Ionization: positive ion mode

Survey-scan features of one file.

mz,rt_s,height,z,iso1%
491.963,96,2.6e2,1,25
358.089,96,2.2e2,1,19
493.962,96,8.3e2,1,21
411.001,96,1.9e2,1,41
414.008,97,1.3e2,-,-
213.958,100,5.1e2,-,-
211.958,100,1.6e2,-,-
326.960,101,1.5e2,1,22
228.961,101,2.2e2,-,-
254.983,102,5.0e2,-,-
256.968,102,4.0e2,-,-
215.953,102,2.6e2,1,14
186.965,106,1.8e2,-,-
332.124,107,3.0e2,1,16
171.986,109,1.4e2,-,-
217.959,110,1.6e2,-,-
217.962,111,1.6e2,-,-
215.973,111,2.8e2,-,-
507.983,118,1.5e2,-,-
132.098,120,4.0e2,-,-
140.992,122,1.4e2,-,-
243.927,129,5.2e2,-,-
112.012,129,3.6e2,-,-
145.952,129,2.5e2,-,-
241.928,129,1.7e2,-,-
374.898,129,1.3e2,-,-
292.934,129,1.5e2,-,-
144.003,129,1.5e2,-,-
338.920,130,8.3e2,-,-
384.924,130,5.8e2,1,10
340.917,130,4.6e2,-,-
381.917,130,3.7e2,-,-
382.925,130,2.8e2,1,29
143.003,130,2.1e2,-,-
286.926,130,1.5e2,-,-
401.916,130,1.5e2,-,-
141.997,130,1.1e3,-,-
245.924,130,3.8e2,1,12
124.980,130,1.6e2,-,-
146.059,137,1.4e2,1,11
